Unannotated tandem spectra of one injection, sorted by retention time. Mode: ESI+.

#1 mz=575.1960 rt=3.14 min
149.056(7)
159.078(4)
233.075(5)
235.174(4)
296.907(4)
337.106(10)
347.012(4)
363.151(4)
364.068(5)
364.118(4)
365.134(100)
365.198(5)
366.138(32)
367.141(7)

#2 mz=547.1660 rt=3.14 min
141.060(4)
181.048(19)
199.059(5)
212.075(4)
233.074(14)
325.092(5)
337.102(100)
338.107(22)
339.104(5)
343.097(9)
344.107(6)
345.099(4)
365.192(5)
371.166(4)

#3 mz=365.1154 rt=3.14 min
94.041(45)
98.976(49)
107.047(59)
109.100(47)
149.023(59)
162.139(51)
164.076(45)
167.064(73)
194.098(47)
221.080(45)
235.143(53)
258.087(100)
267.085(61)
331.215(55)

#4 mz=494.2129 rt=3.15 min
107.047(33)
133.062(12)
149.057(21)
151.040(13)
165.089(13)
169.048(12)
181.042(10)
191.108(10)
283.151(41)
297.146(100)
298.150(20)
313.092(10)
315.155(56)
316.161(18)

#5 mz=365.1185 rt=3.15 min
137.056(28)
163.075(44)
167.075(28)
196.093(31)
229.078(28)
230.068(32)
243.094(40)
250.146(27)
258.082(53)
259.128(33)
267.089(100)
278.052(27)
295.136(27)
311.176(28)

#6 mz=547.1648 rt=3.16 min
107.050(4)
125.102(4)
140.048(4)
181.048(25)
182.053(5)
199.059(8)
233.075(10)
325.092(4)
326.093(5)
335.184(5)
337.103(100)
338.105(19)
339.102(5)
343.103(15)

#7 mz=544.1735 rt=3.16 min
137.093(6)
149.058(10)
181.048(29)
185.079(13)
199.059(6)
233.077(17)
325.089(9)
333.158(5)
335.176(5)
337.102(100)
338.103(10)
343.102(21)
365.199(5)
527.170(9)

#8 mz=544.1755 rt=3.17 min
149.058(7)
153.054(5)
181.048(49)
182.050(6)
185.080(14)
199.058(11)
233.077(14)
315.122(7)
333.162(7)
335.181(8)
337.103(100)
338.109(11)
343.101(15)
344.101(6)

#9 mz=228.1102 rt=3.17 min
105.031(29)
135.115(3)
145.926(3)
149.058(100)
150.060(17)
150.108(3)
188.130(3)
191.107(5)
211.092(5)
212.097(4)

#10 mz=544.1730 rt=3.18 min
133.082(5)
149.060(8)
153.052(9)
181.048(92)
182.050(7)
185.080(36)
199.059(12)
233.077(12)
315.121(6)
325.091(11)
337.103(100)
338.109(5)
343.101(41)
344.104(10)

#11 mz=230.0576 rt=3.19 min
105.032(36)
149.058(100)
150.060(12)
160.987(5)
178.999(5)
192.176(4)
193.037(3)
193.159(4)
204.967(4)
211.095(62)
212.098(8)
213.098(3)
215.021(8)

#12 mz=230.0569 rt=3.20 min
105.032(19)
149.059(100)
150.061(12)
211.095(50)
212.098(14)

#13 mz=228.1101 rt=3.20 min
105.033(32)
106.035(4)
149.059(100)
150.062(11)
211.096(6)
225.065(3)

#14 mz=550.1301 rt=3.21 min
127.147(5)
189.127(6)
197.111(5)
233.079(15)
247.929(5)
305.979(6)
337.103(100)
338.104(43)
343.010(5)
347.042(5)
366.162(5)
445.150(5)
446.195(6)
527.988(5)

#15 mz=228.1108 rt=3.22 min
95.050(4)
105.033(36)
106.035(6)
109.102(4)
149.057(100)
150.062(22)
166.115(4)
172.051(4)
181.034(4)
191.105(6)
191.173(4)
193.130(4)
195.064(4)
211.096(8)

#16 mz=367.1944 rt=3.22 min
113.071(4)
180.104(4)
195.103(4)
206.073(4)
214.077(4)
229.062(4)
247.081(4)
251.129(11)
309.162(7)
331.230(4)
349.205(6)
352.251(4)
365.135(100)
365.188(8)

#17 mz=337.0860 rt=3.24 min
111.116(37)
184.172(37)
221.083(37)
224.085(40)
227.128(43)
257.065(40)
257.242(46)
271.062(47)
279.119(46)
280.159(37)
299.166(37)
303.154(38)
321.310(51)
335.178(100)

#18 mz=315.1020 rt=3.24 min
105.033(34)
106.043(7)
107.085(11)
125.095(6)
131.042(6)
149.058(100)
150.065(6)
161.060(6)
173.111(7)
178.072(12)
201.128(6)
225.088(9)
279.135(18)
299.272(7)

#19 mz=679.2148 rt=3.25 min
259.147(7)
266.126(6)
298.238(7)
334.171(8)
337.103(50)
338.107(18)
363.178(8)
364.175(10)
365.134(100)
365.195(8)
366.139(38)
367.211(9)
369.221(7)
493.591(8)

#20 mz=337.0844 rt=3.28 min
95.085(9)
97.098(14)
100.075(9)
110.973(9)
161.095(9)
197.030(9)
240.236(9)
294.241(9)
299.142(15)
303.305(9)
321.164(9)
321.314(9)
335.137(11)
335.181(100)

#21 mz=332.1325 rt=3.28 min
105.032(24)
106.036(9)
109.063(7)
149.059(100)
150.061(33)
151.073(11)
161.093(7)
213.109(7)
277.178(5)
287.118(5)
295.190(5)
296.199(8)
297.202(5)
299.131(5)

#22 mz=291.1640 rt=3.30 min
101.058(20)
111.043(20)
129.051(25)
131.053(8)
133.096(8)
158.111(9)
161.057(8)
183.100(23)
184.116(8)
201.110(100)
202.114(20)
213.081(12)
255.157(11)
273.169(40)

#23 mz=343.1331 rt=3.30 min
91.050(6)
95.062(6)
105.032(41)
106.036(17)
129.069(6)
137.054(8)
141.091(6)
145.098(6)
153.094(6)
163.073(100)
164.075(28)
275.195(12)
283.021(9)
309.199(10)

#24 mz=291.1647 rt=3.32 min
100.047(8)
101.060(13)
107.067(7)
111.043(29)
116.050(8)
129.053(26)
131.083(9)
141.023(12)
147.064(15)
183.100(14)
201.111(100)
201.241(8)
202.113(16)
273.167(38)

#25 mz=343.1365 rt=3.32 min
105.032(30)
106.034(7)
107.087(4)
113.978(4)
125.095(4)
129.062(5)
132.059(5)
163.074(100)
164.079(15)
173.098(4)
211.130(6)
267.054(5)
289.151(7)
293.201(6)

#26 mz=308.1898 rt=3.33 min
111.043(22)
112.048(10)
129.053(12)
167.103(11)
201.110(100)
202.113(28)
203.135(10)
222.155(10)
265.011(10)
273.169(53)
274.069(10)
274.171(14)
291.175(14)
306.142(11)

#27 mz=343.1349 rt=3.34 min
105.032(54)
125.062(6)
163.074(100)
164.077(21)
181.047(8)
208.107(6)
209.066(7)
225.107(6)
227.164(9)
250.077(6)
258.124(6)
293.208(8)
307.187(12)
309.171(8)

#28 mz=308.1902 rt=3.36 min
101.060(5)
109.100(6)
111.043(9)
165.089(5)
183.098(22)
184.103(6)
201.110(100)
202.114(17)
209.066(10)
209.153(7)
219.092(5)
234.059(6)
273.169(44)
291.186(7)

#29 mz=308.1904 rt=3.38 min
101.059(7)
111.043(12)
119.080(6)
125.093(6)
129.053(11)
147.061(8)
183.099(10)
201.111(100)
202.112(29)
240.087(5)
273.168(52)
274.172(5)
291.184(9)
293.212(6)

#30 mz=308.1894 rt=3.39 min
101.060(5)
111.043(7)
129.053(13)
183.098(5)
201.111(100)
202.113(17)
203.117(4)
273.168(53)
274.170(7)
291.179(4)

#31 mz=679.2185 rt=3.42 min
139.044(7)
151.038(8)
152.041(8)
192.110(7)
271.075(7)
282.172(8)
330.944(8)
337.103(73)
338.108(20)
351.218(9)
365.132(100)
366.140(17)
557.151(7)
601.240(8)

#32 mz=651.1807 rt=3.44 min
163.075(10)
215.024(8)
335.184(14)
337.103(100)
337.202(13)
338.107(44)
351.967(8)
364.175(8)
365.134(8)
365.194(18)
407.238(8)
413.189(8)
434.256(11)
479.758(8)

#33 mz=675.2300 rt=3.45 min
105.032(12)
137.057(14)
149.058(13)
151.037(100)
152.040(23)
163.072(26)
164.079(12)
169.048(27)
181.047(23)
313.091(57)
314.096(15)
337.103(37)
343.151(22)
365.132(69)

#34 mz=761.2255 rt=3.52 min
105.065(10)
153.055(11)
181.048(100)
182.051(15)
199.059(26)
265.107(13)
315.107(10)
325.095(12)
343.101(32)
344.101(15)
361.157(12)
383.148(11)
401.157(15)
652.740(8)

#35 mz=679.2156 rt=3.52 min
182.057(6)
251.006(5)
261.107(7)
335.182(6)
337.104(56)
338.108(14)
339.116(10)
353.218(5)
354.871(5)
365.133(100)
365.192(7)
366.135(15)
422.145(5)
546.326(5)

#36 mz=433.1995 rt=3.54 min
107.048(27)
108.050(16)
131.049(14)
147.076(12)
149.061(12)
167.073(13)
173.097(14)
187.110(20)
235.099(12)
255.134(14)
307.167(100)
308.168(23)
349.176(30)
361.181(37)

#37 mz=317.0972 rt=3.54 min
105.032(18)
107.049(11)
133.065(5)
138.033(4)
149.059(100)
150.062(12)
177.089(5)
179.113(4)
190.120(4)
245.160(5)
257.148(5)
269.069(4)
300.240(4)
315.152(6)

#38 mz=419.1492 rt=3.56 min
115.053(20)
145.062(35)
149.023(14)
155.059(18)
173.058(35)
190.060(32)
205.085(100)
217.084(41)
235.095(35)
265.106(41)
352.125(18)
383.151(28)
384.160(14)
401.159(15)

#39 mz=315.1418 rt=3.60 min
105.032(37)
107.047(28)
133.062(18)
149.059(100)
150.062(7)
158.925(5)
183.078(5)
191.104(5)
191.141(5)
199.078(6)
202.976(6)
250.080(6)
251.094(6)
271.262(6)

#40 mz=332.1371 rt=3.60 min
105.031(34)
106.039(4)
107.049(12)
139.111(5)
149.058(100)
150.061(11)
151.064(6)
155.073(4)
176.066(4)
203.143(4)
208.107(4)
272.130(4)
279.196(7)
287.069(4)

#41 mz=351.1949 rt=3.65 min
97.065(33)
107.081(34)
121.066(37)
141.092(31)
216.107(33)
239.142(39)
241.161(33)
242.093(33)
265.095(33)
275.156(37)
295.077(34)
331.237(40)
337.176(36)
349.198(100)

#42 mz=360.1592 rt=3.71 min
105.032(42)
106.035(6)
116.050(5)
163.074(100)
164.078(15)
167.100(6)
173.121(3)
195.014(5)
199.075(4)
211.077(3)
211.132(3)
288.222(4)
290.088(4)
349.231(3)

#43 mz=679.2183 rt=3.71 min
91.050(6)
131.083(6)
233.126(6)
319.198(11)
335.186(9)
337.102(47)
338.104(16)
351.211(12)
361.244(6)
365.133(100)
366.137(44)
367.138(11)
372.240(6)
534.508(7)

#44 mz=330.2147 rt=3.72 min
104.962(6)
105.033(30)
141.089(5)
149.058(100)
150.061(11)
178.090(5)
179.073(6)
207.147(6)
209.117(18)
213.043(5)
279.204(6)
295.186(11)
297.171(7)
299.085(9)

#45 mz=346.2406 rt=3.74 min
106.038(19)
127.108(14)
163.075(41)
164.075(47)
169.120(20)
173.094(19)
175.107(17)
211.169(62)
275.199(21)
291.188(14)
293.210(63)
294.208(17)
311.221(100)
312.229(14)

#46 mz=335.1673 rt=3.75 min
105.031(29)
106.038(27)
139.110(16)
141.091(18)
149.057(100)
150.062(40)
163.075(18)
184.988(16)
199.092(17)
225.074(16)
257.173(22)
263.041(20)
271.157(17)
298.111(19)

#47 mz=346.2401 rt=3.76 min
105.034(18)
121.063(16)
147.076(17)
149.095(20)
155.107(18)
163.074(37)
164.077(19)
193.154(14)
211.166(52)
233.187(17)
275.199(20)
293.210(85)
311.219(100)
312.225(23)

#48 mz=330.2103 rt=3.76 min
105.032(24)
106.036(5)
125.059(5)
147.047(4)
149.058(100)
150.064(9)
165.074(4)
197.010(5)
206.081(4)
209.117(18)
210.121(5)
277.171(5)
295.191(16)
296.193(8)

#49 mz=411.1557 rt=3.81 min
117.928(7)
177.086(4)
217.082(100)
218.082(6)
223.079(10)
227.083(4)
252.166(4)
277.201(4)
347.112(5)
349.113(4)
373.224(4)
377.235(4)
409.258(7)
411.160(4)

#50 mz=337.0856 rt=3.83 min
103.052(26)
105.033(54)
138.096(25)
201.114(29)
217.078(26)
238.079(25)
257.246(29)
266.033(26)
267.025(33)
292.195(25)
303.299(25)
320.076(29)
335.181(96)
335.216(100)

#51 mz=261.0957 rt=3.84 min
95.087(47)
113.965(53)
121.098(53)
135.087(49)
149.094(49)
149.135(47)
151.113(49)
170.061(47)
189.129(57)
197.004(49)
219.086(47)
243.168(47)
243.234(53)
245.076(100)

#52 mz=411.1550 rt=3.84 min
105.032(7)
112.919(3)
216.987(4)
217.081(100)
218.085(20)
223.076(9)
235.090(6)
246.145(3)
291.152(3)
347.108(4)
349.099(4)
373.223(4)
374.229(4)
411.160(7)

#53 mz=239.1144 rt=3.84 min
95.086(6)
105.032(51)
121.065(10)
133.102(7)
135.038(6)
154.095(6)
163.073(100)
164.077(18)
165.075(11)
191.108(6)
197.007(8)
212.979(6)
218.063(7)
237.218(8)

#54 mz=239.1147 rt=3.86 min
105.032(55)
107.083(5)
109.100(6)
121.063(5)
128.059(7)
142.999(4)
145.059(5)
163.074(100)
164.079(18)
164.107(4)
172.087(4)
173.098(7)
186.128(4)
191.083(5)

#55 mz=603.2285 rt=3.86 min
97.067(6)
187.108(6)
215.021(7)
261.108(38)
262.108(7)
280.188(7)
320.129(6)
348.117(7)
365.135(100)
366.138(24)
395.195(6)
410.156(7)
459.232(7)
569.220(6)

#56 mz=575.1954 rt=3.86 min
167.075(8)
199.122(9)
203.106(9)
210.151(8)
261.107(39)
262.115(11)
277.178(8)
337.102(100)
338.107(35)
344.235(8)
365.134(26)
366.138(9)
403.247(9)
556.344(9)

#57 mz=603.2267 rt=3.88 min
134.995(4)
259.097(4)
261.108(12)
263.153(4)
275.153(4)
313.121(5)
360.228(5)
365.134(100)
366.137(23)
367.140(7)
387.144(6)
421.140(4)
475.959(4)
506.730(4)

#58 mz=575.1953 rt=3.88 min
107.081(5)
150.059(5)
175.076(5)
181.104(5)
261.107(40)
262.110(11)
323.228(4)
337.059(5)
337.103(100)
337.187(5)
338.108(21)
365.133(13)
366.135(6)
457.882(4)

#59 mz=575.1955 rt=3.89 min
109.105(4)
143.106(6)
239.151(4)
247.084(6)
261.110(24)
262.111(4)
263.115(5)
337.103(100)
338.105(18)
339.100(5)
358.020(4)
365.135(19)
366.132(4)
537.318(5)

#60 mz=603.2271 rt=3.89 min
137.100(6)
142.123(6)
145.098(9)
204.133(6)
251.135(7)
257.147(6)
261.107(18)
337.103(6)
340.202(7)
361.185(6)
365.134(100)
366.137(31)
367.140(9)
381.720(6)

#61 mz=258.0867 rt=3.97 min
105.032(33)
106.036(4)
163.074(100)
164.076(15)
197.010(4)
239.126(37)
240.129(8)

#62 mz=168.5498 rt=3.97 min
101.021(56)
105.034(32)
105.070(31)
107.050(30)
107.085(100)
109.098(26)
111.043(33)
125.096(43)
133.025(27)
135.075(38)
149.045(27)
154.065(29)
157.051(43)
166.060(36)

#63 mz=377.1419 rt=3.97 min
105.030(35)
126.096(11)
141.115(15)
149.056(23)
169.088(15)
241.108(11)
258.100(100)
259.107(23)
260.114(11)
272.258(10)
295.083(13)
313.092(18)
341.208(12)
375.205(24)

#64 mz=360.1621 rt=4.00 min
105.032(44)
116.051(4)
123.115(3)
153.062(4)
163.074(100)
164.078(15)
165.079(3)

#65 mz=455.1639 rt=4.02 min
141.117(73)
163.075(50)
187.054(50)
199.137(55)
213.017(59)
239.122(52)
261.107(77)
312.158(50)
335.131(55)
381.270(59)
413.178(50)
445.108(61)
453.199(100)
453.278(50)

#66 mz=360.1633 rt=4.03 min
105.032(62)
116.050(8)
157.051(6)
163.074(100)
164.078(22)
189.074(6)
221.163(7)
227.167(7)
243.032(5)
252.116(5)
258.108(6)
289.181(5)
307.186(6)
347.194(6)

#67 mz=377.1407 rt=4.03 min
149.056(11)
179.004(8)
215.017(9)
229.989(5)
244.105(5)
258.100(100)
259.101(6)
295.084(12)
313.095(9)
317.315(6)
323.185(8)
335.160(6)
341.193(9)
375.207(6)

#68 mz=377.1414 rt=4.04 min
105.066(5)
111.059(5)
133.084(5)
149.055(5)
163.075(5)
178.995(5)
210.090(5)
215.022(14)
258.099(100)
259.102(10)
272.186(5)
279.105(10)
295.082(12)
375.220(5)

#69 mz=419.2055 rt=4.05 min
107.087(10)
133.080(7)
149.023(10)
197.113(7)
213.111(36)
214.114(7)
227.127(41)
228.128(17)
231.122(34)
245.137(45)
383.204(37)
387.242(21)
401.216(100)
402.218(15)

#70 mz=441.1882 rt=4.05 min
99.079(63)
185.082(63)
187.990(68)
189.033(66)
205.123(61)
211.132(61)
213.066(61)
215.015(63)
227.129(74)
239.132(90)
261.104(100)
312.070(68)
357.208(71)
403.212(68)

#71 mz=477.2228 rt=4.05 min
97.065(5)
105.033(52)
105.070(5)
107.036(7)
117.090(26)
163.073(100)
164.075(18)
239.125(95)
240.129(17)
261.108(6)
281.114(6)
401.206(6)
407.245(6)
445.239(6)

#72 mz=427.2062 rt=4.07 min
105.033(57)
111.049(49)
123.047(47)
223.131(51)
276.206(47)
303.185(47)
309.162(47)
310.107(51)
353.281(49)
365.139(78)
393.226(51)
413.218(55)
413.250(47)
425.248(100)

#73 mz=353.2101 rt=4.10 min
151.094(35)
163.077(37)
169.103(38)
194.110(38)
201.103(35)
277.224(44)
291.048(56)
297.682(35)
308.163(44)
309.050(35)
323.139(38)
338.343(44)
351.178(51)
351.211(100)

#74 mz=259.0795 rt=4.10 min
102.066(22)
105.034(27)
123.080(28)
125.094(24)
156.993(22)
163.072(29)
164.078(57)
167.138(41)
199.166(100)
200.171(21)
222.199(24)
237.221(24)
241.191(42)
257.245(42)

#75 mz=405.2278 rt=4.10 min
143.104(7)
161.093(7)
171.100(16)
189.112(15)
199.127(6)
217.141(19)
227.125(20)
245.137(25)
285.169(7)
365.139(8)
369.225(21)
370.225(10)
387.236(100)
388.240(18)

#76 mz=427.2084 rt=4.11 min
137.128(33)
163.075(46)
186.074(35)
209.153(37)
211.100(35)
213.052(33)
233.112(33)
241.173(37)
246.057(63)
272.101(33)
301.098(36)
366.143(33)
406.228(39)
425.246(100)

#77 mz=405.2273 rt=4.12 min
125.094(8)
171.098(12)
189.109(10)
217.141(22)
227.127(23)
228.127(6)
241.154(8)
245.137(30)
369.224(23)
370.230(10)
387.236(100)
388.238(31)
389.242(8)
403.254(8)

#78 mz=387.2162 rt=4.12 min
97.100(100)
125.096(74)
135.080(48)
143.106(46)
171.101(72)
189.105(67)
208.138(57)
222.098(74)
227.125(52)
283.085(46)
317.240(44)
351.209(57)
370.228(67)
385.219(56)

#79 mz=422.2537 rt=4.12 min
125.095(11)
172.116(5)
217.140(14)
227.126(11)
228.127(6)
245.135(18)
293.205(6)
313.192(11)
369.227(25)
378.190(5)
387.237(100)
388.240(18)
419.240(5)
420.236(6)

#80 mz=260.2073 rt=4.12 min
106.083(31)
114.044(42)
127.116(30)
130.090(30)
133.098(33)
159.115(41)
167.136(39)
187.089(33)
199.168(100)
217.093(36)
223.169(34)
228.118(42)
258.252(36)
258.277(31)

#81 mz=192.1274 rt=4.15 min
91.053(19)
105.031(9)
105.963(9)
109.026(15)
118.071(9)
119.048(100)
120.052(21)
133.080(9)
135.085(9)
135.119(9)
139.981(15)
147.120(9)
167.974(16)
190.123(10)

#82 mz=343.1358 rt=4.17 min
105.032(39)
106.035(14)
145.096(6)
150.967(6)
163.074(100)
164.077(11)
222.122(6)
259.080(7)
273.204(6)
275.203(6)
293.215(6)
298.111(7)
341.150(7)
341.257(9)

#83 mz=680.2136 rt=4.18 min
107.085(9)
225.080(6)
337.101(41)
338.104(15)
339.114(8)
361.195(6)
365.133(100)
365.198(9)
366.137(52)
367.137(10)
437.173(6)
512.312(5)
551.198(6)
635.323(5)

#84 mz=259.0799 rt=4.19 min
97.063(23)
97.103(16)
99.081(14)
103.076(15)
111.122(14)
117.090(14)
145.096(15)
164.033(13)
164.077(17)
173.158(14)
195.173(23)
217.993(13)
257.096(14)
257.247(100)

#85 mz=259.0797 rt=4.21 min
103.072(27)
111.117(30)
115.112(28)
123.076(37)
139.105(45)
154.999(27)
163.076(74)
164.080(29)
164.110(27)
177.086(31)
216.080(28)
216.102(28)
222.069(30)
257.244(100)

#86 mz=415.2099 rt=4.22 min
91.053(24)
105.034(30)
116.050(34)
121.064(28)
125.096(33)
171.099(51)
172.111(75)
189.108(46)
192.055(24)
210.116(23)
227.125(91)
259.092(32)
261.106(100)
362.261(23)

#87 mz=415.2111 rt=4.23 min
135.080(16)
171.098(41)
172.112(30)
189.108(40)
227.125(100)
228.132(17)
233.133(18)
245.134(18)
259.091(17)
261.108(95)
338.697(17)
341.241(17)
394.204(16)
397.217(64)

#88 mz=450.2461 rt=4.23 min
107.083(8)
108.088(5)
109.098(5)
125.096(7)
126.100(9)
227.128(38)
228.132(9)
245.137(100)
246.142(10)
391.068(7)
397.220(9)
398.214(6)
415.232(62)
416.232(11)

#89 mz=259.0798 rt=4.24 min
117.089(33)
121.097(33)
125.098(39)
145.120(40)
163.075(36)
164.075(69)
185.118(37)
219.210(34)
226.119(36)
230.110(34)
240.133(33)
247.090(42)
256.084(34)
257.243(100)

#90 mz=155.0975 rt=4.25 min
95.046(9)
95.084(11)
99.081(4)
107.083(8)
109.062(8)
109.100(100)
110.104(14)
113.056(6)
117.029(5)
119.083(10)
137.094(32)
138.097(8)
139.079(4)
144.080(4)

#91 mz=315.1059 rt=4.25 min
105.032(33)
107.049(10)
149.057(100)
150.063(16)
151.147(6)
165.089(6)
202.124(6)
215.152(6)
217.105(7)
237.133(6)
246.132(6)
250.933(6)
267.165(7)
292.103(6)

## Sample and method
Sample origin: Homo sapiens
Instrument: maXis
Run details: material: skin swab
Title: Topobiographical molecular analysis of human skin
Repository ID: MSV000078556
